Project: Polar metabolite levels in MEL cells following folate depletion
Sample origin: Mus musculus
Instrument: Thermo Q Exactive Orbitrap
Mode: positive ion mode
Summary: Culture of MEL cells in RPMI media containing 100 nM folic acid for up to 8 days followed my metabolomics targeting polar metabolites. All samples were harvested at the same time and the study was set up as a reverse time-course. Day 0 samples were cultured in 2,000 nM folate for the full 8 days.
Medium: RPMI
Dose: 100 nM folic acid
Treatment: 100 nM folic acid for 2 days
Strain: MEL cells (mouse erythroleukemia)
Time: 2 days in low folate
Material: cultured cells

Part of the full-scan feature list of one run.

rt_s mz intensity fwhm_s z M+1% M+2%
292 768.552 7.4e4 19 - - -
292 131.162 6.7e4 9 - - -
293 128.101 7.3e5 17 - - -
293 111.081 3.9e5 17 - - -
293 210.050 2.2e5 20 - - -
293 171.103 2.1e5 17 - - -
293 229.199 2.0e5 221 - - -
293 167.083 1.3e5 17 - - -
293 227.175 1.1e5 170 - - -
293 91.743 1.1e5 17 - - -
293 116.071 1.0e5 32 - - -
293 308.117 1.0e5 14 - - -
293 814.631 8.8e4 6 - - -
293 692.558 8.0e4 20 - - -
293 314.269 7.8e4 4 - - -
293 118.065 7.7e4 7 - - -
293 731.541 7.4e4 6 - - -
293 773.587 7.2e4 14 - - -
293 232.154 6.8e4 7 - - -
293 185.092 6.7e4 7 - - -
295 143.081 9.1e5 17 - - -
295 227.139 6.5e5 89 - - -
295 125.071 4.3e5 26 - - -
295 149.060 2.8e5 19 - - -
295 158.090 2.7e5 16 - - -
295 103.054 2.4e5 16 - - -
295 178.118 2.1e5 17 - - -
295 168.090 1.2e5 17 - - -
295 250.051 9.5e4 13 - - -
295 246.145 9.3e4 14 - - -
295 308.091 6.7e4 6 - - -
295 404.218 6.6e4 10 - - -
296 220.077 2.7e5 19 - - -
296 176.051 8.2e4 13 - - -
298 169.084 1.7e5 17 - - -
298 740.522 1.1e5 13 - - -
298 114.073 1.1e5 16 - - -
298 198.096 9.6e4 16 - - -
299 335.192 2.2e5 66 - - -
299 129.110 7.7e4 7 - - -
299 156.138 7.1e4 39 - - -
301 270.119 2.4e5 20 1 4 -
302 254.125 5.6e5 19 1 13 -
302 253.117 3.9e5 18 - - -
302 155.107 1.0e5 42 - - -
302 678.505 9.3e4 15 - - -
302 269.211 8.4e4 153 - - -
302 180.102 6.6e4 20 - - -
304 234.144 1.2e5 46 - - -
304 269.135 1.2e5 17 - - -
304 200.128 7.7e4 16 - - -
304 340.268 6.6e4 6 - - -
304 732.588 6.6e4 17 - - -
305 160.153 8.0e4 41 - - -
305 212.091 6.6e4 7 - - -
306 204.087 2.8e5 19 - - -
306 155.056 1.0e5 16 - - -
308 212.149 1.0e5 17 - - -
309 189.073 8.9e4 13 - - -
309 159.168 7.4e4 39 - - -
309 140.101 7.1e4 12 - - -
311 155.081 1.0e5 28 - - -
311 122.071 9.4e4 23 - - -
311 227.103 7.7e4 35 - - -
312 139.098 8.8e5 20 - - -
312 73.076 7.3e4 16 - - -
314 202.035 8.1e4 30 - - -
314 145.097 7.2e4 16 - - -
314 229.101 7.1e4 15 - - -
315 120.102 1.4e5 13 - - -
315 182.104 8.8e4 17 - - -
317 127.123 1.0e5 22 - - -
318 228.098 7.4e5 22 - - -
318 187.120 2.1e5 16 - - -
318 455.188 1.9e5 12 1 22 -
318 183.149 1.6e5 145 - - -
318 179.093 7.6e4 10 - - -
318 242.175 7.3e4 15 - - -
320 137.046 7.1e5 19 - - -
321 250.079 8.1e4 7 - - -
321 692.558 7.4e4 13 - - -
321 296.258 6.6e4 7 - - -
322 383.399 6.5e5 32 - - -
322 85.076 3.9e5 6 - - -
322 164.044 8.5e4 14 - - -
322 203.184 6.9e4 10 - - -
324 143.154 3.5e5 285 - - -
324 173.092 2.9e5 19 - - -
324 186.196 8.1e4 28 - - -
324 148.025 7.9e4 28 - - -
324 200.092 7.1e4 29 - - -
325 273.157 9.7e4 13 - - -
325 89.071 7.7e4 6 - - -
327 132.107 2.4e5 13 - - -
327 144.102 1.6e5 23 - - -
327 186.149 1.3e5 184 - - -
327 198.112 1.1e5 88 - - -
327 756.552 1.1e5 12 - - -
327 268.140 8.5e4 10 - - -
327 172.097 8.3e4 25 - - -
327 732.588 8.0e4 14 - - -
327 125.107 7.2e4 36 - - -
327 217.119 6.9e4 6 - - -
327 212.091 6.7e4 9 - - -
328 157.133 6.7e5 327 - - -
328 132.096 3.7e5 10 - - -
328 132.098 3.6e5 4 - - -
328 148.060 2.3e5 101 - - -
328 139.113 1.7e5 7 - - -
328 391.219 1.5e5 19 - - -
328 132.095 1.2e5 13 - - -
328 211.169 1.2e5 42 - - -
328 158.118 1.1e5 164 - - -
328 261.121 1.0e5 24 - - -
328 174.040 1.0e5 29 - - -
328 747.572 8.9e4 7 - - -
328 241.059 8.0e4 35 - - -
328 806.568 7.4e4 9 - - -
328 340.348 6.9e4 4 - - -
328 260.124 6.7e4 4 - - -
330 209.092 4.6e5 19 - - -
330 138.122 1.6e5 17 - - -
330 139.114 1.5e5 11 - - -
330 132.142 9.8e4 16 - - -
330 810.598 9.8e4 24 - - -
330 267.195 6.8e4 20 - - -
331 141.123 1.1e5 22 - - -
331 250.051 1.0e5 24 - - -
331 766.536 9.8e4 14 - - -
331 648.462 9.0e4 6 - - -
331 255.145 8.4e4 26 - - -
331 372.154 8.2e4 4 - - -
331 377.203 7.3e4 26 - - -
333 251.981 1.2e5 23 - - -
333 189.087 1.2e5 51 - - -
333 290.123 9.1e4 30 - - -
333 111.055 8.7e4 30 - - -
334 138.116 9.4e5 19 - - -
334 140.082 6.6e5 6 - - -
334 190.107 6.0e5 83 - - -
334 112.087 5.9e5 6 - - -
334 117.085 5.4e5 6 - - -
334 137.082 4.4e5 6 - - -
334 170.092 4.3e5 6 - - -
334 234.077 4.2e5 197 - - -
334 151.098 3.3e5 6 - - -
334 165.113 3.1e5 6 - - -
334 370.233 3.0e5 17 1 25 -
334 73.076 2.9e5 4 - - -
334 166.097 2.9e5 6 - - -
334 156.077 2.7e5 6 - - -
334 126.066 2.5e5 4 - - -
334 195.088 2.3e5 4 - - -
334 246.134 2.0e5 10 - - -
334 188.092 2.0e5 39 - - -
334 207.124 1.9e5 6 - - -
334 230.140 1.7e5 215 - - -
334 83.060 1.5e5 23 - - -
334 259.130 1.4e5 3 - - -
334 127.087 1.3e5 7 - - -
334 290.134 1.3e5 63 - - -
334 203.103 1.2e5 27 - - -
334 216.124 1.2e5 6 - - -
334 228.123 1.2e5 62 - - -
334 155.081 1.1e5 7 - - -
334 187.108 1.0e5 20 - - -
334 114.055 9.9e4 36 - - -
334 308.043 9.7e4 26 - - -
334 201.123 9.2e4 20 - - -
334 141.066 8.9e4 6 - - -
334 227.103 8.5e4 13 - - -
334 294.181 8.3e4 13 - - -
334 269.124 8.2e4 13 - - -
334 705.525 7.9e4 13 - - -
334 291.157 7.9e4 4 - - -
334 328.150 7.8e4 6 - - -
334 258.108 7.6e4 19 - - -
334 159.169 7.5e4 7 - - -
334 91.107 7.3e4 11 - - -
334 342.169 7.2e4 13 - - -
334 316.211 7.2e4 4 - - -
334 272.161 7.0e4 4 - - -
334 261.108 7.0e4 4 - - -
334 272.125 7.0e4 4 - - -
334 173.129 6.7e4 19 - - -
335 213.098 5.3e5 111 - - -
335 176.066 4.2e5 20 - - -
335 243.170 3.0e5 22 - - -
335 133.099 1.9e5 19 - - -
335 252.102 1.9e5 17 - - -
335 174.998 1.9e5 122 - - -
335 131.118 1.4e5 59 - - -
335 332.145 1.3e5 19 - - -
335 91.743 8.9e4 16 - - -
335 183.083 8.5e4 14 - - -
335 775.638 7.9e4 24 - - -
335 129.066 7.5e4 23 - - -
335 148.097 7.4e4 16 - - -
335 162.112 7.2e4 6 - - -
335 136.022 7.2e4 10 - - -
